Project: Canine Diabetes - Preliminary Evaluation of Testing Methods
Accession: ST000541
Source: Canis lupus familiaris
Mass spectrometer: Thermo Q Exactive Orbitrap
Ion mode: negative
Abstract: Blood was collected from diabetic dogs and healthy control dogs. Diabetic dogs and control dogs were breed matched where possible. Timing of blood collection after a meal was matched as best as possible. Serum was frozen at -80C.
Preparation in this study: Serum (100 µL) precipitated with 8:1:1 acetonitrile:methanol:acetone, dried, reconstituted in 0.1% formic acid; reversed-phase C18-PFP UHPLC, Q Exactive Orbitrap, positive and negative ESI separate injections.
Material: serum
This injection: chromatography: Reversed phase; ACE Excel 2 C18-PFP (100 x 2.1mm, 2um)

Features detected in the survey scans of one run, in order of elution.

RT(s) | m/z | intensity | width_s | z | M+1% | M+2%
41 | 594.583 | 1.4e5 | 2 | - | - | -
41 | 610.630 | 1.4e5 | 1 | - | - | -
41 | 556.684 | 1.4e5 | 1 | - | - | -
41 | 606.610 | 1.3e5 | 1 | - | - | -
41 | 513.661 | 1.3e5 | 2 | - | - | -
41 | 691.551 | 1.3e5 | 2 | - | - | -
41 | 666.594 | 1.3e5 | 2 | - | - | -
41 | 488.699 | 9.1e4 | 1 | - | - | -
41 | 628.579 | 6.1e5 | 2 | 1 | 37 | 78
41 | 804.454 | 5.3e5 | 2 | - | - | -
41 | 688.536 | 3.9e5 | 2 | - | - | -
41 | 810.398 | 2.1e5 | 1 | - | - | -
41 | 609.628 | 1.5e5 | 2 | - | - | -
41 | 652.541 | 1.5e5 | 1 | - | - | -
41 | 576.612 | 1.5e5 | 2 | - | - | -
41 | 600.606 | 1.5e5 | 2 | - | - | -
41 | 565.606 | 1.5e5 | 2 | - | - | -
41 | 632.587 | 1.4e5 | 1 | - | - | -
41 | 582.602 | 1.4e5 | 2 | - | - | -
41 | 515.679 | 1.3e5 | 2 | - | - | -
41 | 701.580 | 1.1e5 | 2 | - | - | -
41 | 742.482 | 9.8e4 | 1 | - | - | -
41 | 721.530 | 9.8e4 | 2 | - | - | -
41 | 802.459 | 4.6e5 | 2 | - | - | -
41 | 806.454 | 4.5e5 | 2 | - | - | -
41 | 576.658 | 4.4e5 | 2 | - | - | -
41 | 686.540 | 4.2e5 | 2 | - | - | -
41 | 626.584 | 2.8e5 | 2 | 1 | 65 | -
41 | 808.456 | 2.3e5 | 2 | - | - | -
41 | 657.560 | 2.3e5 | 2 | - | - | -
41 | 658.559 | 2.0e5 | 2 | - | - | -
41 | 595.584 | 1.9e5 | 2 | 1 | 59 | -
41 | 575.634 | 1.9e5 | 2 | - | - | -
41 | 356.757 | 1.9e5 | 2 | - | - | -
41 | 551.670 | 1.9e5 | 2 | - | - | -
41 | 517.676 | 1.8e5 | 2 | - | - | -
41 | 671.604 | 1.5e5 | 2 | - | - | -
41 | 687.535 | 1.3e5 | 2 | - | - | -
41 | 613.643 | 1.3e5 | 2 | - | - | -
41 | 623.563 | 1.3e5 | 2 | - | - | -
41 | 693.546 | 1.2e5 | 2 | - | - | -
41 | 534.671 | 1.2e5 | 2 | - | - | -
41 | 704.506 | 1.1e5 | 2 | - | - | -
41 | 524.642 | 8.8e4 | 2 | - | - | -
41 | 470.677 | 5.5e5 | 2 | - | - | -
41 | 288.769 | 4.8e5 | 3 | - | - | -
41 | 518.698 | 4.4e5 | 2 | - | - | -
41 | 812.485 | 4.2e5 | 2 | - | - | -
41 | 526.638 | 2.7e5 | 2 | - | - | -
41 | 476.712 | 2.5e5 | 2 | - | - | -
41 | 746.495 | 2.2e5 | 2 | - | - | -
41 | 590.590 | 2.2e5 | 1 | - | - | -
41 | 507.648 | 2.0e5 | 2 | - | - | -
41 | 603.615 | 2.0e5 | 2 | - | - | -
41 | 633.594 | 1.9e5 | 2 | - | - | -
41 | 637.610 | 1.7e5 | 2 | - | - | -
41 | 604.567 | 1.5e5 | 2 | - | - | -
41 | 670.557 | 1.5e5 | 1 | - | - | -
41 | 656.568 | 1.4e5 | 1 | - | - | -
41 | 681.522 | 1.4e5 | 1 | - | - | -
41 | 672.600 | 1.4e5 | 2 | - | - | -
41 | 654.583 | 1.4e5 | 2 | - | - | -
41 | 661.573 | 1.3e5 | 1 | - | - | -
41 | 592.585 | 1.3e5 | 1 | - | - | -
41 | 862.407 | 1.2e5 | 1 | - | - | -
41 | 667.540 | 1.1e5 | 1 | - | - | -
41 | 547.653 | 1.1e5 | 1 | - | - | -
41 | 836.399 | 1.1e5 | 2 | - | - | -
41 | 586.639 | 9.2e4 | 2 | - | - | -
41 | 705.551 | 8.5e4 | 2 | - | - | -
41 | 631.549 | 8.1e4 | 1 | - | - | -
41 | 398.741 | 6.6e5 | 3 | - | - | -
41 | 274.792 | 6.4e5 | 3 | - | - | -
41 | 352.762 | 6.1e5 | 2 | - | - | -
41 | 354.759 | 5.8e5 | 2 | - | - | -
41 | 586.595 | 5.2e5 | 2 | - | - | -
41 | 234.848 | 5.0e5 | 3 | - | - | -
41 | 410.721 | 4.5e5 | 2 | - | - | -
41 | 362.791 | 4.4e5 | 2 | - | - | -
41 | 596.623 | 4.3e5 | 2 | - | - | -
41 | 588.594 | 4.3e5 | 2 | - | - | -
41 | 584.597 | 4.1e5 | 2 | - | - | -
41 | 412.718 | 4.0e5 | 2 | - | - | -
41 | 478.709 | 3.9e5 | 2 | - | - | -
41 | 566.626 | 3.8e5 | 2 | - | - | -
41 | 696.569 | 3.7e5 | 2 | 1 | 40 | -
41 | 594.626 | 3.6e5 | 2 | - | - | -
41 | 508.670 | 3.4e5 | 3 | - | - | -
41 | 458.697 | 3.4e5 | 2 | - | - | -
41 | 820.422 | 3.0e5 | 2 | - | - | -
41 | 408.725 | 2.7e5 | 2 | - | - | -
41 | 530.634 | 2.6e5 | 2 | - | - | -
41 | 598.616 | 2.5e5 | 2 | - | - | -
41 | 822.421 | 2.4e5 | 2 | - | - | -
41 | 422.747 | 2.3e5 | 2 | - | - | -
41 | 818.422 | 2.3e5 | 2 | - | - | -
41 | 830.457 | 2.1e5 | 2 | - | - | -
41 | 744.495 | 1.9e5 | 2 | - | - | -
41 | 828.459 | 1.6e5 | 2 | - | - | -
41 | 342.779 | 1.6e5 | 3 | - | - | -
